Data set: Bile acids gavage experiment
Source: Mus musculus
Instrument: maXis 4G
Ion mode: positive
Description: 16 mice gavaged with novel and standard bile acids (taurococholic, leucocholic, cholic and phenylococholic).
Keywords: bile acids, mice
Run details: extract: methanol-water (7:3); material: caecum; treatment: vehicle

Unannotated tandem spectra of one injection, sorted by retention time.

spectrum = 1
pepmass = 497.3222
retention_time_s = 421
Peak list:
86.0976;6 98.9870;5 104.1092;15 124.9996;12 173.0231;4 184.0734;100 185.0775;9 198.9672;4 313.2698;13 497.3221;75

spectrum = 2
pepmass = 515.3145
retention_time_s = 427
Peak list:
86.0905;6 102.0941;7 104.1052;15 110.0724;6 145.0983;9 146.9820;10 167.0947;7 176.9921;21 195.0038;7 251.0302;10
255.2293;11 312.2426;9 312.2854;7 313.2757;6 332.2675;7 457.2591;9 477.2351;6 515.3168;100

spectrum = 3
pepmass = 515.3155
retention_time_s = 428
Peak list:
86.0968;6 95.0825;7 98.9855;10 109.1199;6 153.0655;6 155.0047;8 176.9910;24 187.1424;6 195.0055;11 203.0508;8
207.2061;6 251.0317;14 295.1400;6 312.2875;6 327.2925;12 458.2626;7 459.2474;15 515.3181;100

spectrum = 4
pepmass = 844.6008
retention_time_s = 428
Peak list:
146.9826;7 184.0737;5 341.3022;4 487.2739;37 488.2886;7 546.3510;100 547.3536;34 548.3489;6

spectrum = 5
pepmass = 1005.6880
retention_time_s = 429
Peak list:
184.0727;64 185.0761;4 482.3191;8 524.3685;100 525.3710;22 526.2879;7 526.3850;6 546.3555;8

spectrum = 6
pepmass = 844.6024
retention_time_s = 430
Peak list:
133.0865;7 146.9825;17 147.1066;5 184.0730;7 315.1682;6 341.3039;26 342.3024;7 358.2574;5 371.2131;8 482.3186;5
487.2806;35 488.2733;9 489.2172;6 504.3233;5 524.3729;11 546.3544;100 547.3591;26 548.3599;11

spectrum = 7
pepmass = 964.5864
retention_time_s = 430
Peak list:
341.3025;34 342.3063;7 464.3118;18 465.3127;4 482.3221;100 483.3252;25 484.3289;5 546.3503;5

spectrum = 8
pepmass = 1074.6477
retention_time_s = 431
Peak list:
180.1019;13 301.1526;100 302.1555;15 305.1847;27 306.1873;5 593.3323;54 594.3364;18

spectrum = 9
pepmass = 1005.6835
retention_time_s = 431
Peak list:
184.0725;72 341.3066;10 342.3097;4 464.3182;8 482.3203;25 483.3241;9 504.3075;5 522.3592;7 523.3636;4 524.2938;5
524.3698;100 525.3760;35 526.2847;26 526.3716;7 527.2994;10

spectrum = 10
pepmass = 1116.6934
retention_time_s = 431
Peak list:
104.1133;6 180.0981;5 184.0755;51 301.1598;9 419.2452;6 482.3136;13 483.3101;6 504.3146;5 524.3691;100 525.3740;39
526.3838;12 546.3477;8 593.3296;5 615.3129;6 628.3802;7 637.2919;20 638.3038;7 692.4211;5

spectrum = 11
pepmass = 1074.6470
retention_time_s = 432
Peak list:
180.1020;19 301.1533;100 302.1559;20 305.1846;31 482.3170;10 483.3245;5 546.3514;4 593.3339;77 594.3364;36

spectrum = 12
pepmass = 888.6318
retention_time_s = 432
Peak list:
216.0651;5 313.2741;11 341.3042;60 342.3061;15 421.2718;5 450.2684;4 464.3109;41 465.3198;7 482.3209;100 483.3231;34
484.3254;4 487.2849;6 488.2800;4 546.3511;16

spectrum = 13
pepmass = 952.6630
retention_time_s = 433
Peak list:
104.1074;19 487.2798;9 488.2809;4 524.3666;5 546.3495;100 547.3533;29 548.3571;6

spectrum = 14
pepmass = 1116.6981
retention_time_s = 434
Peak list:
104.1082;10 524.3673;100 525.3714;28 526.3762;5 546.3508;12

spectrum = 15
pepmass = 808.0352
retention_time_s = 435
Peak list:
104.1071;12 184.0718;7 487.2708;9 524.3674;9 546.3511;100 547.3512;33

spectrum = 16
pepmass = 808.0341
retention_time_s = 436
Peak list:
104.1061;15 184.0721;23 487.2813;17 488.2837;5 524.3625;11 546.3486;100 547.3566;41 548.3525;11

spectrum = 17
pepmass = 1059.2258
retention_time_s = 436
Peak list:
104.1094;13 482.3221;4 524.3676;76 525.3701;16 546.2582;4 546.3493;100 547.3491;30 548.3597;10 574.3773;6 645.3514;4
1047.7411;21 1048.7350;9

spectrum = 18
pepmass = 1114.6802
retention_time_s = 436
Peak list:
104.1069;8 184.0713;8 524.3661;100 525.3701;26 526.3753;4 546.3546;11 547.3528;4

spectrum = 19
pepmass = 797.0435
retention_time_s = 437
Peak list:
104.1094;10 184.0759;7 319.2166;5 487.2823;8 524.3684;77 525.3692;15 546.3496;100 547.3553;29 548.3674;7

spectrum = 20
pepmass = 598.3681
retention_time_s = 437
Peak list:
104.1082;12 116.0741;9 122.0591;83 124.0776;8 125.0001;8 140.0696;73 158.0822;100 176.0918;63 184.0739;39 185.0839;10
220.0365;73 269.1368;9 276.0587;24 313.1584;14 319.2198;8 339.2875;10 544.3325;27 545.3370;15

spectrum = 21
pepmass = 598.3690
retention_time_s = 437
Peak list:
95.0511;10 112.0782;11 122.0594;69 140.0701;37 141.0705;8 158.0803;100 159.0862;7 173.0192;8 176.0908;48 180.0994;10
184.0743;35 202.0267;12 220.0351;32 276.0333;9 276.0644;48 313.1547;10 544.3391;24 545.3311;10

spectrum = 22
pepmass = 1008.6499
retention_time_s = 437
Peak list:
184.0724;10 524.3689;100 525.3721;29 546.3526;18 547.3516;8

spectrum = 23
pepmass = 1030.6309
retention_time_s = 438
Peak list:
104.1081;18 184.0708;5 487.2770;9 488.2890;5 524.3694;50 525.3791;14 546.3527;100 547.3596;22 548.3513;7

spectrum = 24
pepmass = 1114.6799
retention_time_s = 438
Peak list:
104.1072;14 184.0744;5 506.3592;6 524.3680;100 525.3720;41 546.3486;31 547.3442;6

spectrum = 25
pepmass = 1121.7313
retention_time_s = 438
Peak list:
104.1078;4 487.2833;4 524.3687;100 525.3760;24 526.3691;11 527.3765;5 546.3440;42 547.3456;7 548.3584;4 644.0194;4

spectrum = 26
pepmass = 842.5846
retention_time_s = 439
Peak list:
104.1073;25 487.2782;37 488.2849;11 546.3494;100 547.3536;35 548.3559;5

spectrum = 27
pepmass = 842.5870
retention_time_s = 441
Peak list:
104.1085;24 487.2745;31 488.2780;11 546.3484;100 547.3554;26

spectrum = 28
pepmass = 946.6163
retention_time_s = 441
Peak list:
104.1094;13 313.2738;5 466.3243;22 467.3170;12 468.3145;7 469.3109;4 487.2835;15 488.2791;5 501.3567;4 524.3622;4
546.3501;100 547.3552;31 548.3644;5 573.3793;6

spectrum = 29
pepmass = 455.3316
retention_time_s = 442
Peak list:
105.0695;6 115.0326;16 123.0443;5 123.0831;5 129.0709;5 140.0696;7 154.0992;5 155.0073;7 187.1379;6 188.0764;5
207.0970;7 270.1152;5 455.3323;100

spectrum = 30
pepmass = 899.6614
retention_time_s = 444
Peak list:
294.3127;11 312.3280;8 313.3273;4 448.3115;6 455.3332;100 456.3336;15 457.3391;5 466.3247;69 467.3241;20 468.3279;5
